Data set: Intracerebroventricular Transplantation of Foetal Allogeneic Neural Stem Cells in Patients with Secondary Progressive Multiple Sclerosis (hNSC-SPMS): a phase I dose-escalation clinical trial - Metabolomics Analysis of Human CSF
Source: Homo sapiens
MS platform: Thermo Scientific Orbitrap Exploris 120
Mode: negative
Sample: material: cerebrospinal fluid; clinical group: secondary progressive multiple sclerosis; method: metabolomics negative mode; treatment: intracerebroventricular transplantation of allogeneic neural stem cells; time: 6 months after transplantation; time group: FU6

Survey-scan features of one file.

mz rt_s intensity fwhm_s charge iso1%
442.6769 40 7.8e6 1 - -
384.7182 40 6.8e6 1 - -
386.7153 40 6.3e6 1 - -
446.6709 40 6.0e6 1 - -
506.6266 40 3.5e6 1 - -
388.7123 40 3.0e6 1 - -
440.6798 40 2.9e6 1 - -
498.6384 40 2.7e6 1 - -
382.7211 40 2.6e6 1 - -
448.6680 40 2.1e6 1 - -
738.4616 40 1.5e6 2 - -
92.9280 40 1.4e8 1 - -
94.9251 40 9.7e7 1 - -
268.8009 40 5.0e7 1 - -
270.7980 40 3.0e7 1 - -
266.8039 40 2.9e7 1 - -
152.8837 40 1.7e7 1 - -
96.9221 40 1.7e7 1 - -
150.8867 40 1.6e7 1 - -
210.8423 40 1.4e7 1 - -
326.7596 40 1.1e7 1 - -
208.8453 40 1.1e7 1 - -
328.7567 40 9.0e6 1 - -
272.7951 40 8.9e6 1 - -
560.5912 40 8.4e6 1 - -
504.6297 40 7.9e6 1 - -
500.6355 40 7.7e6 1 - -
212.8394 40 7.5e6 1 - -
562.5882 40 7.1e6 1 - -
794.4228 40 6.2e6 1 - -
558.5941 40 6.1e6 1 - -
324.7626 40 5.8e6 1 - -
618.5498 40 5.7e6 1 - -
620.5469 40 4.9e6 1 - -
154.8808 40 4.9e6 1 - -
564.5852 40 3.7e6 1 - -
330.7537 40 3.5e6 1 - -
798.4168 40 2.9e6 1 - -
680.5025 40 2.6e6 1 - -
284.7749 40 1.7e6 1 - -
274.7921 40 1.7e6 1 - -
146.9831 40 2.0e7 1 - -
292.8454 40 1.0e7 1 - -
290.8484 40 9.0e6 1 - -
148.9801 40 6.2e6 1 - -
294.8424 40 4.3e6 1 - -
234.8868 40 3.1e6 1 - -
89.0244 40 4.9e7 2 1 3
171.0275 40 1.5e7 1 - -
269.0878 40 1.5e7 1 1 8
338.9372 40 7.3e6 1 - -
256.9342 40 4.9e6 1 - -
102.9568 40 4.8e6 1 - -
201.0381 40 4.5e6 1 - -
232.8897 40 3.4e6 1 - -
203.0205 40 2.7e6 1 - -
104.9539 40 1.7e6 1 - -
157.0119 40 1.6e6 1 - -
215.0328 41 9.9e7 1 1 7
116.9725 41 3.5e7 1 - -
362.9817 41 1.4e7 1 1 9
118.9695 41 1.2e7 1 - -
280.9786 41 1.1e7 1 - -
444.9848 41 9.1e6 1 - -
526.9880 41 5.3e6 1 - -
113.0244 41 5.0e6 1 1 9
282.9757 41 4.2e6 1 - -
348.9660 41 3.7e6 1 - -
198.9755 41 3.5e6 1 - -
446.9818 41 2.8e6 1 - -
217.0483 41 2.7e6 1 - -
608.9911 41 2.6e6 1 - -
430.9691 41 2.4e6 1 - -
169.0119 41 1.9e6 1 - -
189.0405 41 1.6e6 1 - -
141.0169 41 1.0e8 9 1 4
305.0231 41 3.0e7 1 1 9
387.0261 41 2.5e7 1 1 11
127.0013 41 1.7e7 2 1 3
223.0200 41 1.6e7 1 1 7
469.0293 41 1.3e7 1 1 12
103.0401 41 9.0e6 1 - -
87.0088 41 8.1e6 1 - -
551.0324 41 7.1e6 1 1 13
167.0211 41 6.8e6 1 - -
145.0619 41 6.6e6 2 1 6
373.0104 41 6.5e6 1 - -
291.0075 41 6.0e6 2 1 7
239.0772 41 5.3e6 1 1 8
455.0136 41 4.0e6 1 - -
633.0355 41 3.5e6 1 - -
227.0649 41 3.5e6 1 1 11
185.0431 41 3.3e6 1 - -
209.0043 41 2.6e6 2 - -
283.1035 41 2.6e6 1 - -
321.0804 41 2.4e6 1 - -
537.0167 41 2.1e6 1 - -
179.0561 41 4.6e7 2 1 7
181.0718 41 1.2e7 2 1 7
71.0139 41 9.5e6 2 - -
119.0350 41 7.4e6 2 1 4
101.0244 41 6.6e6 2 1 5
161.0456 41 6.3e6 2 1 9
151.0612 41 4.8e6 1 1 6
143.0350 41 4.0e6 2 1 6
359.1195 41 2.8e6 1 1 14
225.0616 41 2.8e6 2 - -
153.0170 41 2.3e6 1 - -
149.0456 41 2.2e6 2 - -
131.0350 41 2.0e6 2 - -
261.0592 41 1.9e6 1 - -
212.0653 41 1.7e6 1 - -
297.1192 42 1.9e6 1 - -
223.0823 42 1.7e7 1 1 7
117.0557 42 1.2e7 1 - -
163.0612 42 4.5e6 1 - -
209.0667 42 2.3e6 1 - -
142.9981 42 2.1e6 1 - -
199.0588 42 2.0e6 1 - -
199.0379 42 1.4e6 1 - -
173.0092 42 1.3e7 1 1 6
99.0087 42 8.7e6 1 - -
112.0517 42 7.5e6 1 - -
115.0401 42 7.4e6 1 - -
129.0194 42 7.4e6 1 - -
116.0717 42 5.3e6 1 - -
112.9881 42 5.2e6 1 - -
205.0353 42 5.1e6 1 - -
198.0748 42 4.8e6 1 - -
243.0622 42 4.8e6 1 - -
180.0666 42 4.1e6 1 - -
129.0557 42 3.9e6 1 - -
111.0088 42 3.2e6 1 - -
233.0303 42 3.1e6 1 - -
226.9964 42 2.1e6 1 - -
85.0295 42 1.8e6 1 - -
255.0122 42 1.5e6 1 - -
191.0197 42 1.4e6 1 - -
396.9717 43 1.5e6 8 - -
345.0155 43 1.3e7 8 1 9
263.0125 43 8.6e6 7 1 6
427.0186 43 7.4e6 8 1 11
331.0000 43 2.6e6 7 1 8
303.0050 43 2.0e6 4 - -
385.0081 43 1.7e6 4 - -
413.0030 43 1.6e6 8 1 12
99.0064 44 1.6e7 7 1 2
181.0094 44 1.3e7 7 - -
113.0220 44 5.1e6 6 - -
509.0218 44 2.8e6 8 - -
84.9907 44 1.4e6 7 - -
368.9767 45 3.4e6 8 1 9
450.9799 45 3.3e6 8 1 11
704.9191 45 1.4e6 7 - -
410.9874 45 6.9e6 8 - -
516.9517 45 1.9e6 7 - -
638.9472 45 1.6e6 7 - -
246.9812 45 8.4e6 8 1 6
328.9844 45 5.8e6 8 1 8
492.9905 45 4.8e6 8 - -
532.9830 45 3.3e6 7 - -
614.9860 45 2.2e6 7 1 18
786.9222 45 1.6e6 6 - -
680.9579 47 2.3e6 7 1 22
574.9936 48 4.1e6 8 1 14
598.9549 48 2.6e6 7 - -
656.9967 48 1.7e6 8 - -
286.9737 50 2.6e6 9 1 6
204.9706 50 3.5e6 4 1 4
270.9424 50 1.5e6 3 - -
180.0666 53 1.9e6 1 1 9
130.0874 54 3.9e6 2 1 7
201.0255 80 7.4e6 36 1 5
187.0098 81 2.2e6 36 - -
217.0030 106 3.3e6 17 1 7
170.1187 106 2.3e6 1 1 9
235.9737 106 2.2e6 51 1 7
203.0825 106 5.4e6 1 1 12
179.0574 107 1.1e7 1 1 8
234.9758 108 1.8e6 51 1 5
167.0202 108 2.1e6 1 - -
248.0799 110 4.9e6 1 2 26
171.1027 110 2.1e6 1 1 9
225.0076 110 1.6e6 1 - -
187.1340 110 2.4e6 1 1 10
228.1605 110 1.6e6 1 1 14
161.0459 110 3.9e6 1 1 5
179.0565 110 3.7e6 1 1 5
315.1813 110 1.4e6 2 1 17
227.0413 111 6.5e6 1 - -
213.0256 111 1.8e6 1 - -
299.0445 111 2.0e6 4 1 5
239.0776 112 2.5e7 6 1 8
285.0831 112 4.9e6 6 1 7
299.0988 112 9.1e6 6 1 8
275.0544 112 3.8e6 7 1 8
240.0773 112 2.6e6 6 1 11
181.0358 112 2.4e6 1 - -
242.1761 113 8.7e6 2 1 14
261.0984 113 3.7e6 1 1 11
321.1196 113 1.9e6 1 1 13
146.0248 114 2.7e6 1 1 8
151.0401 114 2.1e6 1 1 9
223.0283 115 6.8e7 1 1 5
241.0389 115 2.2e7 1 - -
224.0280 115 1.0e7 1 - -
242.0385 115 3.2e6 1 - -
277.0156 115 2.6e6 1 - -
243.0356 115 2.1e6 1 - -
287.0445 115 2.1e6 1 - -
277.1843 115 3.3e6 2 1 17
127.0013 115 1.5e6 15 - -
165.0408 116 2.1e8 1 1 0
225.0619 116 4.9e7 1 1 7
166.0405 116 2.1e7 1 1 4
239.0597 116 1.7e7 1 1 5
149.0096 116 1.4e7 1 - -
170.0737 116 9.6e6 2 1 14
166.0440 116 8.8e6 1 1 10
141.0169 116 5.4e6 28 1 6
226.0616 116 5.2e6 1 1 7
211.0463 116 4.8e6 1 - -
185.0972 116 4.0e6 2 1 15
240.0592 116 2.8e6 1 - -
169.0659 116 2.5e6 2 1 10
229.0870 116 1.4e6 2 1 16
261.0984 116 8.2e6 1 1 10
321.1196 116 2.0e6 1 1 12
307.1039 116 1.6e6 1 - -
265.1479 117 2.1e7 1 1 13
297.1530 117 9.1e6 1 1 17
299.0264 117 4.9e6 2 1 4
223.0282 117 1.1e8 1 1 5
241.0389 117 3.1e7 1 1 5
224.0280 117 1.7e7 1 1 5
242.0385 117 4.7e6 1 1 6
277.0156 117 2.1e6 1 - -
305.0315 117 1.8e6 1 - -
287.0444 117 1.5e6 1 - -
221.1214 117 1.4e7 12 1 10
291.2000 117 2.2e6 2 1 22
311.1686 118 2.1e7 1 1 18
309.1742 118 3.7e6 1 - -
353.2003 119 2.5e6 1 1 15
223.7982 120 3.3e6 8 - -
221.8005 120 2.5e6 9 - -
215.1653 120 2.1e6 1 1 12
325.1843 120 1.9e7 1 1 20
225.7959 120 1.6e6 8 - -
293.1793 120 4.0e6 1 1 16
317.0370 121 5.1e6 1 - -
177.0773 121 4.9e6 1 1 7
377.0581 121 2.9e6 1 1 14
363.0425 121 1.9e6 1 - -
353.0136 121 1.5e6 1 1 18
301.0057 121 1.4e6 1 - -
339.1998 121 1.1e7 1 1 19
293.1758 121 2.0e6 1 1 20
299.0265 122 3.0e6 3 1 3
223.0283 122 2.9e7 1 - -
224.0279 122 4.3e6 1 - -
225.0251 122 2.7e6 1 - -
301.0601 122 1.7e6 1 - -
473.2827 122 2.1e6 1 1 33
373.0452 122 3.9e6 2 - -
315.0757 123 3.4e6 1 - -
223.0283 124 3.2e7 1 1 5
224.0279 124 4.8e6 1 1 6
375.0245 124 2.6e6 1 - -
316.0568 124 2.1e6 2 1 10
297.0471 124 8.2e7 2 - -
298.0464 124 1.4e7 2 1 10
315.0578 124 1.2e7 2 - -
299.0441 124 1.1e7 2 1 3
351.0343 124 4.2e6 2 - -
353.0314 124 1.7e6 2 - -
317.0546 124 1.6e6 2 1 4
198.0594 124 9.8e6 1 1 10
143.1078 124 2.5e6 3 1 9
365.0881 125 7.9e6 1 1 11
351.0725 125 1.6e6 1 - -
255.0546 125 1.6e6 1 - -
225.0076 125 1.8e7 1 1 4
226.0072 125 2.7e6 1 - -
299.1864 125 1.8e6 1 1 18
390.3127 126 1.1e7 5 1 11
375.2936 126 1.0e7 6 - -
331.0527 126 2.3e6 1 - -
239.0594 127 2.8e9 1 1 4
223.0282 127 1.1e9 1 1 5
240.0595 127 4.3e8 1 1 7
313.0785 127 1.8e8 1 1 4
224.0280 127 1.7e8 1 1 7
91.0222 127 3.8e7 1 - -
479.1266 127 3.1e7 1 1 25
314.0775 127 3.1e7 1 1 11
165.0409 127 2.7e7 1 1 3
297.0471 127 2.0e7 1 - -
243.0532 127 8.3e6 1 - -
91.0212 127 6.7e6 1 - -
241.0392 127 6.4e6 1 - -
275.0364 127 5.2e6 1 - -
149.0095 127 4.9e6 2 - -
227.0219 127 4.3e6 1 - -
298.0467 127 3.8e6 1 - -
166.0405 127 3.7e6 1 - -
74.9900 127 2.4e6 1 - -
299.0440 127 2.2e6 1 - -
351.0343 127 2.1e6 1 - -
277.0335 127 2.0e6 1 - -
321.0630 127 1.9e6 2 - -
92.0217 127 1.4e6 1 - -
225.0077 127 1.9e7 1 - -
315.0580 127 3.9e6 2 - -
74.9908 127 3.3e6 1 - -
227.0047 127 2.8e6 1 - -
226.0071 127 1.8e6 2 - -
93.0190 127 1.6e6 2 - -
299.0808 128 1.6e7 1 - -
285.0652 128 6.0e6 2 - -
671.0998 128 1.5e6 5 - -
359.0475 128 1.5e6 1 - -
373.0452 128 2.1e6 4 - -
239.1287 128 2.5e6 1 - -
375.0245 129 3.6e6 2 1 20
503.0306 129 3.5e6 1 1 32
243.1965 129 3.3e6 1 1 15
377.0037 129 2.2e6 1 - -
449.0434 129 1.6e6 1 - -
447.0640 129 1.7e6 2 1 34
223.1340 129 8.2e6 1 - -
227.1653 129 2.8e6 1 1 12
300.0259 129 2.3e6 1 - -
301.0233 129 1.6e6 1 - -
299.0806 130 4.8e8 1 1 19
285.0652 130 4.7e7 1 1 6
286.0647 130 5.4e6 1 1 13
302.0770 130 4.0e6 1 1 22
209.0307 130 3.0e6 1 - -
275.0364 130 1.8e6 1 - -
303.0746 130 1.5e6 1 - -
397.1903 130 4.5e6 1 1 14
365.1641 131 3.3e6 15 1 11
595.1018 131 2.4e6 5 1 53
463.3281 131 1.5e6 1 - -
473.2180 131 1.1e8 1 1 29
157.1234 131 2.8e7 1 1 4
459.2025 131 1.4e7 1 1 26
449.1737 131 1.0e7 1 1 25
487.4188 131 4.0e6 1 1 28
419.1514 131 2.1e6 7 1 15
470.2611 131 2.1e6 2 1 27
453.2710 131 1.8e6 10 1 22
445.2391 131 1.5e6 6 - -
371.0658 131 8.8e7 1 1 23
297.0472 131 2.0e7 2 1 4
389.0766 131 1.5e7 1 1 23
167.0201 131 5.4e6 2 - -
425.0533 131 4.3e6 1 1 28
298.0467 131 3.6e6 2 1 7
134.8947 131 2.8e6 6 - -
315.0578 131 2.0e6 2 - -
431.0327 131 1.7e6 2 1 40
299.0265 131 4.1e7 1 1 3
359.0475 131 3.7e7 1 1 17
345.0318 131 1.0e7 1 - -
300.0258 131 7.2e6 1 1 10
346.0306 131 1.8e6 1 - -
211.1340 132 3.4e6 1 1 17
445.3535 132 3.0e6 3 1 26
333.1380 132 1.8e6 2 - -
375.2936 133 1.5e7 5 1 20
351.2028 133 4.0e6 8 - -
300.0258 134 3.5e6 2 1 9
305.1974 134 1.1e7 8 1 13
373.0452 134 6.7e6 1 1 24
239.0234 134 4.8e6 1 1 5
389.3091 134 1.0e8 5 1 24
257.1758 134 2.9e7 1 1 16
299.0265 134 2.0e7 2 - -
365.2184 134 1.4e7 8 1 14
533.4064 134 3.4e6 7 1 33
587.4714 134 3.3e6 1 1 37
301.0233 134 2.4e6 2 - -
329.0735 135 2.4e6 1 - -
425.1853 135 1.8e6 9 - -
313.0783 135 9.3e8 1 1 29
91.0221 135 1.9e8 1 1 2
297.0472 135 1.2e8 1 1 4
349.0551 135 4.7e7 1 - -
298.0467 135 2.3e7 1 1 10
351.0521 135 2.2e7 1 - -
165.0409 135 1.8e7 1 1 5
316.0745 135 1.4e7 1 1 16
92.0216 135 9.3e6 1 1 8
350.0539 135 7.9e6 1 - -
74.9908 135 7.0e6 1 - -
315.0583 135 6.8e6 1 - -
317.0723 135 6.0e6 1 - -
352.0507 135 3.5e6 1 - -
